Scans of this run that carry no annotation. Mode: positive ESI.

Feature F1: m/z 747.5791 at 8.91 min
m/e abundance
184.0725 5273
272.2621 2739
282.2762 3488
283.2834 3935
294.2791 9999
548.4992 6025
602.5374 3427
603.5283 6533
605.5510 5395
606.5469 3386

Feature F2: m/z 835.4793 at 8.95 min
m/e abundance
236.0294 1061
239.2370 535
360.3128 414
388.2065 386
575.4982 5102
576.5071 1659
577.5118 570
616.4951 464
832.5558 609
835.4802 9999

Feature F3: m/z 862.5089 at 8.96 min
m/e abundance
283.0222 1140
576.4954 1492
599.5027 2534
600.5085 2076
621.4770 2358
622.4958 3742
745.4766 5331
746.4800 6083
804.5518 9999
805.5543 5654

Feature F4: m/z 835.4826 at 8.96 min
m/e abundance
184.0729 366
185.1332 358
218.0224 349
236.0315 426
237.2165 507
575.5039 3991
576.5032 2939
804.5430 439
807.9961 384
835.4816 9999

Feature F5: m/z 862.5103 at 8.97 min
m/e abundance
575.5023 1915
621.4810 7211
745.4697 6191
745.5286 1445
746.4786 4255
804.5471 9999
805.5540 7157
806.5514 1651
806.6099 1628
858.5139 1456

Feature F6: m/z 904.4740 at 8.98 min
m/e abundance
284.0036 1302
303.9947 1144
305.9798 9999
306.9764 2934
599.5042 2029
603.5304 884
621.4863 932
901.7292 4714
902.7216 4997
904.4848 4072

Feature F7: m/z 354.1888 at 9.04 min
m/e abundance
227.1683 656
228.0481 2433
228.0814 578
230.0641 501
232.0898 613
252.1829 409
268.0745 1255
269.1018 670
271.0404 430
354.1892 9999

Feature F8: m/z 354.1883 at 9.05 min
m/e abundance
163.0563 1365
217.1205 978
228.0464 5371
231.1830 785
255.0719 819
268.0728 2502
269.0896 489
273.2598 785
283.1011 1296
354.1897 9999

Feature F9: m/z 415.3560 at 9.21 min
m/e abundance
171.1148 1236
201.1635 1859
213.1651 1869
221.2269 1236
261.2162 1422
271.2186 1371
331.3025 1277
379.3328 1714
397.3488 2242
415.3554 9999

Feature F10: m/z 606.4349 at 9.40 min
m/e abundance
217.1173 2876
235.1345 3896
258.1482 4953
276.1605 8197
276.2702 3005
295.2063 9999
322.1624 4526
336.1877 5566
434.2911 3562
448.3076 2614

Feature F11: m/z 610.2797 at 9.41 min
m/e abundance
217.1587 968
281.1574 462
295.2047 9999
296.2070 1854
337.1819 566
356.1148 1426
357.1122 426
443.2922 820
554.2164 633
610.2758 1611

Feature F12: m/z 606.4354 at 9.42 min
m/e abundance
187.1496 1203
190.1307 1465
216.1350 1168
258.1479 2250
276.1584 3530
295.2072 9999
300.0431 1229
322.1639 1875
435.3125 1753
606.4365 1212

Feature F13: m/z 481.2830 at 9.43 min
m/e abundance
188.1432 492
190.0879 346
223.0614 417
227.0190 346
236.0553 421
293.1245 386
387.3375 431
409.8250 522
479.3734 1345
481.2806 9999

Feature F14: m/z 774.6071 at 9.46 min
m/e abundance
184.0731 9999
259.2429 2925
276.2674 5112
277.2558 2905
294.2764 4929
300.2876 4262
575.5022 3383
576.5269 4284
577.5400 2846
594.5499 2069

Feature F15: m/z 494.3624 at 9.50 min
m/e abundance
175.1069 563
242.1153 718
246.1142 906
368.2848 1016
370.2396 1151
372.2477 737
423.3097 666
424.2847 615
476.3474 899
494.3586 9999

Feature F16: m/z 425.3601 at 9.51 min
m/e abundance
191.1422 1025
213.1663 936
260.0184 1236
299.1685 954
314.1864 2005
315.2039 989
316.0806 2534
370.2419 1360
372.1487 1555
425.3607 9999

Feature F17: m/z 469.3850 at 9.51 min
m/e abundance
208.9896 1440
230.0372 923
262.1566 1077
270.2799 1091
285.8077 392
303.2033 1007
393.1238 993
429.3186 727
469.3864 9999

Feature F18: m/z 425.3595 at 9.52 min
m/e abundance
221.1342 1077
239.1240 827
247.2085 865
314.1905 2086
315.1881 1173
316.0808 827
356.1557 904
372.1486 865
409.3152 1500
425.3579 9999

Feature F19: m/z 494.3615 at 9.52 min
m/e abundance
216.0976 803
260.1219 767
323.2428 794
389.2807 831
407.3108 850
424.2839 1412
439.3098 812
474.4660 767
476.3495 794
494.3597 9999

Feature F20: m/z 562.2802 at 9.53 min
m/e abundance
191.1500 319
233.1542 452
247.2053 9999
248.2088 1709
282.2783 2873
310.3104 2330
327.3374 406
356.1127 1161
395.2934 1030
562.2806 1726

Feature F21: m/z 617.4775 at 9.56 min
m/e abundance
213.0797 1003
317.2150 1488
333.2012 1172
335.2337 1669
452.2174 1094
500.6870 913
547.3003 1105
614.5696 1488
615.4509 1725
617.4714 9999

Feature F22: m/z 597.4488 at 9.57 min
m/e abundance
226.1828 1081
278.1575 795
278.2286 786
313.2908 849
317.2082 6157
318.2141 1349
440.3431 903
594.4075 1322
595.4075 911
597.4458 9999

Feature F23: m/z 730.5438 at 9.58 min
m/e abundance
184.0741 1998
307.2769 1199
308.2960 1027
335.1520 1210
337.1731 1221
365.3289 1084
379.2865 1632
543.2701 1084
589.5189 9999
590.5179 4692

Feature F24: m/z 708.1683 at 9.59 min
m/e abundance
223.0555 1768
227.0392 1748
355.0661 2221
356.0773 1845
357.0660 6203
358.0630 2917
359.0292 1652
359.0596 1884
361.0275 3991
708.1704 9999

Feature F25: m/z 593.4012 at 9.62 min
m/e abundance
213.0812 1610
317.2094 1311
421.2577 2390
479.2643 1576
482.2758 1203
533.3788 2622
534.3865 1305
591.3845 2898
591.4579 2614
593.4055 9999

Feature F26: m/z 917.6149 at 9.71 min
m/e abundance
415.1736 7328
416.1822 2795
471.2332 6821
472.2341 4523
527.2959 9999
563.2266 3825
581.2313 4484
619.2938 2824
750.5502 8461
751.5534 4379

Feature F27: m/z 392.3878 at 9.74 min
m/e abundance
181.1762 1136
191.1772 1037
205.1216 1210
210.1844 975
221.2219 876
224.1951 1062
229.2078 1062
310.3139 950
372.2678 1000
392.3827 9999

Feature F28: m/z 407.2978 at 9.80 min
m/e abundance
187.1100 1644
188.1175 1121
221.1001 9999
222.1014 851
223.0925 892
229.1609 826
277.1648 1056
278.1742 925
284.2947 1113
333.2288 1710

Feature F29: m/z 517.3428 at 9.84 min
m/e abundance
221.1106 444
251.0442 2741
252.0488 410
253.0465 418
307.1108 6279
308.1085 1104
309.1075 444
363.1706 9999
364.1761 1832
419.2323 677

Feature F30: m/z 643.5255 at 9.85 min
m/e abundance
197.0588 1335
238.0703 2206
263.2973 1219
340.2829 1510
347.2633 1262
363.2149 1248
411.3177 1161
548.2629 1219
551.1982 1306
643.5226 9999

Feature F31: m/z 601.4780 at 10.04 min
m/e abundance
211.1544 991
228.9949 755
265.1310 745
321.2421 3208
322.2390 1103
358.2373 811
403.2797 934
446.3592 811
548.2377 755
601.4783 9999

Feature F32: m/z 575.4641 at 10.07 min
m/e abundance
237.1500 424
239.1685 483
273.1112 483
294.9974 612
319.2182 1454
371.2676 488
435.2684 461
472.2788 451
573.4302 568
575.4642 9999

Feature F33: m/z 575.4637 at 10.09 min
m/e abundance
175.0719 1167
281.2926 972
292.2571 1070
297.2004 1001
319.2206 1560
319.2554 1266
320.2321 1059
321.2456 1236
383.1434 1001
575.4677 9999

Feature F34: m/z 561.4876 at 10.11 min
m/e abundance
243.2122 651
250.2549 871
251.0540 879
262.2511 9999
263.2494 2459
280.2631 1564
282.2791 760
384.2635 727
391.2636 828
458.1527 702

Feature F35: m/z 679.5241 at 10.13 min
m/e abundance
173.1031 2416
279.1329 6874
335.1946 3718
391.2569 9999
465.3279 6005
522.3934 2937
551.3356 4145
595.4738 2026
643.4323 2230
679.5192 6284

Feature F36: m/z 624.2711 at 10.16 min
m/e abundance
221.0383 962
305.0757 933
361.1400 1639
417.2031 2369
512.1425 3047
513.1530 1234
568.2104 8813
569.2100 2903
570.2175 1089
624.2727 9999

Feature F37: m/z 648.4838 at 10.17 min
m/e abundance
190.1263 1570
245.1127 2060
257.2272 1614
286.1419 7895
304.1530 3598
378.2275 5473
406.2211 1647
462.2884 1428
646.2540 9999
648.4749 1744

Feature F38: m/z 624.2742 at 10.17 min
m/e abundance
202.1033 1105
208.1436 1636
305.0737 1604
361.1377 1333
380.0515 1159
545.5883 1149
568.2046 4907
569.2164 2968
621.3635 1083
624.2734 9999

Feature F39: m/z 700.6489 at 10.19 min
m/e abundance
223.0648 2065
252.2667 1846
264.2690 5478
282.2779 9999
283.2810 3752
300.2877 3484
355.0703 2531
680.6549 3496
682.6461 2457
683.6375 2311

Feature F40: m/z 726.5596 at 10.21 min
m/e abundance
237.0747 3291
290.1360 9999
312.2147 3340
318.1340 6064
322.2099 3903
336.1445 7695
340.2119 3484
354.2276 3225
358.2206 3420
666.5324 3838

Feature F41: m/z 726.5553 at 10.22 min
m/e abundance
228.0921 4428
244.1341 3740
246.0988 2910
246.1469 3261
262.1489 3125
290.1383 3049
318.1274 2634
336.1443 9999
452.3339 5668
554.4042 4743

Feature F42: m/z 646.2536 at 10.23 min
m/e abundance
190.1228 441
193.0458 941
276.1576 774
286.1449 937
304.1517 814
322.1716 481
363.2498 738
643.5347 794
644.5023 453
646.2540 9999

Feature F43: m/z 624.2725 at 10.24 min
m/e abundance
305.0746 1249
323.2895 675
345.1552 762
361.1406 2539
380.0557 637
417.1995 1446
512.1541 1645
568.2115 7270
570.1982 570
624.2738 9999

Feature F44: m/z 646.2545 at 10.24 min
m/e abundance
235.0952 774
245.1189 1030
286.1437 1727
322.1607 895
361.2668 981
362.3419 917
490.3559 1407
643.5205 1435
644.5159 725
646.2503 9999

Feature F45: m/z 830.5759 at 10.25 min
m/e abundance
217.1221 1139
236.0307 2156
272.1668 1001
334.1637 1172
599.5059 3662
600.5116 2148
705.5178 968
719.4756 1562
828.5784 2588
830.5764 9999

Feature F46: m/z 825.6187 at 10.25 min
m/e abundance
283.1155 1028
332.1453 1478
334.1658 9999
335.1737 2109
352.1790 3051
394.1821 916
408.2315 890
481.3303 1555
599.5046 985
600.4860 951

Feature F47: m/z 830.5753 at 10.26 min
m/e abundance
236.0309 1577
334.1664 1590
335.1723 1532
500.2841 882
579.3556 721
599.5021 1732
645.5104 850
658.4253 676
828.5588 1023
830.5685 9999

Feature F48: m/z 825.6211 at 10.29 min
m/e abundance
242.1510 2052
286.1458 1877
288.1653 2597
295.1189 2270
306.1738 1528
306.2412 1692
332.1404 1769
334.1664 9999
335.1623 1605
352.1730 5273

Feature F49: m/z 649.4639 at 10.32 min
m/e abundance
213.0772 704
214.0754 487
229.0704 366
365.3534 380
535.3279 539
537.3428 1308
538.3464 873
589.4368 525
647.4514 2973
649.4620 9999

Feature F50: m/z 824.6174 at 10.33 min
m/e abundance
219.1755 2262
323.1964 4179
334.1644 9999
352.1745 6801
473.3012 8769
474.3102 2512
509.2707 2342
529.3646 9613
530.3698 3493
566.3429 3083

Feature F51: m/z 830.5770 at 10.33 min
m/e abundance
236.0330 1305
599.5009 869
717.4304 788
754.4931 788
755.4962 3479
756.4987 1385
757.5043 992
770.5527 1658
771.5657 796
830.5763 9999

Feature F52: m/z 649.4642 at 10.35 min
m/e abundance
213.0756 1106
365.1959 886
423.1983 723
535.3365 901
536.3333 744
537.3385 1394
589.4374 1992
590.4483 891
647.4454 4597
649.4615 9999

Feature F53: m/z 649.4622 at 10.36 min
m/e abundance
197.0649 1579
211.0593 2302
213.0751 3364
535.3204 2956
536.3184 1625
537.3347 3159
589.4406 6703
590.4474 2336
647.4491 8681
649.4653 9999

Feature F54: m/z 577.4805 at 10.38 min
m/e abundance
217.1068 1319
254.9605 1463
267.0739 1299
276.2647 2103
310.3177 1959
324.2870 2680
339.0827 1526
574.3503 1422
575.4285 2805
577.4755 9999

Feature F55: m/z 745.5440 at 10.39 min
m/e abundance
265.2501 1406
308.1505 1316
600.5045 8874
601.5088 9999
602.5096 4025
603.5393 3430
604.5326 2148
632.4199 1382
684.5221 2657
745.5387 8220

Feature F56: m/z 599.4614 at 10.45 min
m/e abundance
245.2211 1592
317.2092 9799
327.0757 7055
365.2899 1793
453.2180 6113
454.2201 3152
579.3580 5014
580.3657 2264
596.6085 1754
599.4581 9999

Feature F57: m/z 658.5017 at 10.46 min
m/e abundance
190.1188 552
266.1323 1033
297.2064 495
544.3607 1479
545.3523 604
546.3707 1743
547.3752 534
655.4878 687
656.4848 5268
658.5058 9999

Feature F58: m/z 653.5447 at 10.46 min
m/e abundance
192.1401 2202
220.0947 2463
262.1049 9999
263.1212 2881
264.1222 9145
265.1225 2380
280.1178 3330
282.1333 4592
380.3150 1848
596.3832 2181

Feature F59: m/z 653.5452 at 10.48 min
m/e abundance
192.1380 2951
218.1164 1405
220.0972 2646
236.1313 1756
262.1071 4890
264.1231 9999
265.1277 1658
280.1165 1756
544.3600 1163
596.3875 1021

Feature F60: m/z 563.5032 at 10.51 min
m/e abundance
250.2500 3144
262.2497 9999
263.2511 2768
264.2713 2353
281.2696 1789
282.2788 8852
310.3186 1638
497.7377 1562
516.3712 1620
561.3184 1694

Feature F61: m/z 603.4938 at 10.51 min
m/e abundance
170.9937 1207
177.1795 1256
233.2342 1194
320.2217 1343
322.2422 2192
323.1994 1317
389.0327 1256
601.3376 3742
601.4617 1515
603.4991 9999

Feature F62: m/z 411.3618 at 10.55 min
m/e abundance
187.1075 1092
213.1755 1445
229.1586 1225
275.2776 1744
284.2953 9999
285.2997 2837
326.3381 1148
327.3386 2859
353.3191 905
411.3557 7870

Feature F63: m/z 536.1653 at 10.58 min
m/e abundance
281.0487 4343
282.0549 1765
282.2814 4045
299.0624 9999
300.0592 5610
301.0605 1926
326.9628 2795
344.9720 2152
415.0361 2771
416.0385 2700

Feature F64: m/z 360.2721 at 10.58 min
m/e abundance
244.1733 470
282.1601 298
337.9667 619
360.2697 9999

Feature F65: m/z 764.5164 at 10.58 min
m/e abundance
457.2340 992
599.5049 6874
600.5034 3581
621.4839 9999
622.4906 3169
623.4879 3274
625.4998 1216
719.4594 5019
720.4661 1222
762.5010 3125

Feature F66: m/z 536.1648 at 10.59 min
m/e abundance
281.0492 2138
282.0542 1434
283.0414 1909
299.0605 9999
300.0650 2423
301.0570 1272
326.9689 1257
344.9781 1487
359.0263 1551
415.0340 1456

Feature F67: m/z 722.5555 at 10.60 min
m/e abundance
197.1332 949
229.0426 798
279.1772 9999
280.1848 1258
295.1700 1826
398.3163 898
495.2672 1266
552.3298 1582
578.5211 898
621.4758 791

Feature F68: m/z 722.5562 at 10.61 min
m/e abundance
233.1781 1163
279.1788 9999
295.1747 3576
391.2984 1546
445.2809 1095
551.3267 1930
621.4888 1083
678.4171 1095
703.4759 1276
705.4877 1478

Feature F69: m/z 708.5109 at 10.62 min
m/e abundance
377.3164 1109
439.2050 1300
453.2137 6049
565.3417 5336
579.3591 1128
580.3606 1778
594.4048 1338
691.4799 9999
692.4878 4655
706.5206 1462

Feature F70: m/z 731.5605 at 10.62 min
m/e abundance
199.1676 1360
228.1870 1337
346.1905 1110
427.2613 1611
547.8141 1252
589.5132 1981
728.4719 1146
728.5318 2159
729.5178 2148
731.5527 9999

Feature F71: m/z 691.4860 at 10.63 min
m/e abundance
327.0853 3686
439.2070 2268
453.2169 5917
565.3497 9999
566.3465 2986
575.5109 8110
576.5027 5595
580.3745 2401
631.4826 2759
691.4860 7729

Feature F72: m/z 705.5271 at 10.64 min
m/e abundance
295.1711 4580
359.0362 1666
393.3272 2284
453.2292 2247
561.4864 1642
565.3394 4592
579.3563 3147
691.4814 9999
692.4800 2346
705.5256 2863

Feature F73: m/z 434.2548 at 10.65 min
m/e abundance
167.9913 2468
274.0222 605
287.1725 560
301.1939 651
349.2531 1018
366.0043 578
373.2720 523
416.2396 881
432.2603 633
434.2575 9999

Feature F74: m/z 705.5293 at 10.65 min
m/e abundance
279.1819 1828
285.0115 2054
453.2180 2325
562.4941 2167
565.3438 5473
579.3567 3398
691.4833 9999
692.4848 2561
702.4347 2619
703.4338 2651

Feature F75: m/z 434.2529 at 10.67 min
m/e abundance
167.9942 1175
245.1102 677
261.1006 262
282.0791 395
372.2383 169
387.3103 426
416.2507 482
434.2560 9999

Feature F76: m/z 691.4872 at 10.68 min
m/e abundance
327.0755 3036
424.1394 5101
439.2129 3892
440.2094 2737
453.2185 4135
565.3445 9999
575.5053 9999
576.5095 2942
579.3658 3983
580.3747 2067

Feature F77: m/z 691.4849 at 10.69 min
m/e abundance
327.0790 2357
424.1368 8178
439.1966 3554
453.2255 7734
565.3439 9999
575.5094 3713
576.5126 2053
579.3569 3874
580.3625 2964
691.4939 5624

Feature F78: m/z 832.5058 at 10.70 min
m/e abundance
221.1524 519
258.0037 488
264.2313 629
337.1612 610
439.2180 732
476.9795 622
505.1875 568
599.5025 1251
705.5016 891
832.5052 9999

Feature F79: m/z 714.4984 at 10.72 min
m/e abundance
239.2375 2812
263.2338 5624
337.1210 3061
417.2440 2874
530.3687 2938
532.3803 4498
573.4895 9999
574.4877 6375
577.5189 3249
587.4283 3375

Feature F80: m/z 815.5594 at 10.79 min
m/e abundance
233.1796 1039
236.0267 2234
237.0293 1294
238.0358 973
273.2169 981
378.3273 964
601.5121 9999
602.5262 3413
605.5406 1030
696.4667 1039

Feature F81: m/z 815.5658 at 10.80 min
m/e abundance
184.0713 991
236.0286 4960
237.0367 1164
265.2454 997
598.4868 1691
601.5187 9999
602.5203 4768
603.5098 1338
695.4549 947
696.4755 848

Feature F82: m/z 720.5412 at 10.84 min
m/e abundance
279.1795 1476
453.2173 2478
577.5243 1788
579.3575 4311
608.4177 4892
609.4379 1745
703.4841 3889
705.5072 6161
706.5010 1540
720.5448 9999

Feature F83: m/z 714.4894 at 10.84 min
m/e abundance
193.1582 6705
247.2462 5630
269.2480 5758
309.2784 7405
310.3129 5694
350.2624 5694
573.4903 9366
574.4847 9999
575.4991 7405
678.6268 9366

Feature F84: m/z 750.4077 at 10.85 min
m/e abundance
274.2127 353
565.3403 345
691.4960 593
692.4816 563
693.4951 382
709.3791 9999
710.3829 5107
710.4628 283
711.3792 5366
712.3800 1903

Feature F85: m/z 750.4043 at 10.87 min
m/e abundance
565.3347 272
579.3623 210
691.4796 427
692.4824 283
709.3781 9999
710.3818 4289
711.3792 5151
712.3815 1671

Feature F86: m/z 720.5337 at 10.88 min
m/e abundance
306.1337 1733
453.2184 1604
496.2855 1720
579.3586 3906
583.4599 1592
608.4162 3894
699.6512 1410
705.4981 8471
706.5115 3039
720.5352 9999

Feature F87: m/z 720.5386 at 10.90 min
m/e abundance
327.0781 2254
441.2968 2235
453.2213 2600
548.3864 2254
579.3608 9574
580.3647 2351
608.4098 3139
705.4962 8554
706.5026 3816
720.5408 9999

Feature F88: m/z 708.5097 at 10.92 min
m/e abundance
327.0769 2076
439.2031 801
453.2136 1289
565.3419 3374
579.3618 4641
580.3593 1282
581.3630 1011
691.4858 9999
692.4914 4182
693.4976 983

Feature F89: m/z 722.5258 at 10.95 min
m/e abundance
453.2163 1804
454.2254 2402
561.4820 1977
579.3596 8153
580.3617 2472
703.4780 2861
705.4976 9999
706.5036 6122
707.5104 1648
720.5601 1587

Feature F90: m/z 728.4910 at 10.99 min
m/e abundance
182.1257 1098
238.1741 1023
363.1723 2345
377.3120 1620
419.2336 1727
561.4894 1002
708.5078 1023
725.4611 1354
726.4872 1205
728.4895 9999

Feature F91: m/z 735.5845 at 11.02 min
m/e abundance
215.1648 1700
263.2348 1902
391.2573 9999
427.2725 1671
498.2796 1902
521.3892 1556
599.4977 1542
622.4263 1427
733.4543 3862
735.5910 4438

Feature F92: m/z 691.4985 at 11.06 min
m/e abundance
260.0655 931
453.2229 1242
566.3543 1138
575.5032 1234
577.3751 1950
578.3831 1401
579.3979 1011
580.3783 1154
689.4929 9999
691.4924 3869

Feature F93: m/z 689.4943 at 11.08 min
m/e abundance
223.0618 2839
311.2170 1006
395.9923 1210
453.2153 3161
465.2437 2096
577.3735 3462
577.5099 1413
578.3755 1233
579.3489 1114
689.4918 9999

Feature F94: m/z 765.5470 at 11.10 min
m/e abundance
424.2673 2712
453.2172 2142
579.3582 9677
580.3640 2546
600.5076 3769
621.4852 2142
622.4861 2086
705.4979 9999
706.4968 4506
707.5114 2546

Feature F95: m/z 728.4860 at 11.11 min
m/e abundance
582.3719 466
669.3826 337
683.4509 360
707.5242 512
708.5043 420
725.4703 489
725.5272 509
726.0809 360
726.4774 413
728.4848 9999

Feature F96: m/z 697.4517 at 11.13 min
m/e abundance
218.1238 472
337.2758 802
359.2693 613
538.4208 593
575.4930 856
597.4772 1119
639.4944 9999
640.5032 3496
641.4987 930
695.5181 539

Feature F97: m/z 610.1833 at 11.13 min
m/e abundance
221.0852 1941
239.0954 5346
281.0512 2142
285.0096 8266
299.0592 5058
303.0221 1726
355.0697 9999
356.0717 3496
415.0341 2098
418.9928 1991

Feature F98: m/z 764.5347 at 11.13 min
m/e abundance
239.0911 1631
360.0220 1963
418.0301 2481
579.3609 3198
580.3484 1631
599.5031 1786
621.4844 6010
705.4952 9999
706.4995 5649
719.4731 1889

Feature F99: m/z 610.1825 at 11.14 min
m/e abundance
239.0948 4279
266.9979 1800
281.0487 1744
285.0089 4487
299.0606 5600
355.0688 9999
356.0684 3491
357.0648 1565
400.9842 1433
418.9933 1897

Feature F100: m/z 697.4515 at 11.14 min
m/e abundance
211.1522 1383
266.1738 1078
297.2703 1055
303.2339 1161
312.2468 1360
424.2887 950
575.5040 1782
639.4946 9999
640.4916 5053
653.4872 973

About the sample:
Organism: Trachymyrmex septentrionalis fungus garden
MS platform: maXis
Method: C18 reversed phase, ESI, maXis Q-TOF
Material: fungus garden
Extract: dichloromethane/methanol
Title: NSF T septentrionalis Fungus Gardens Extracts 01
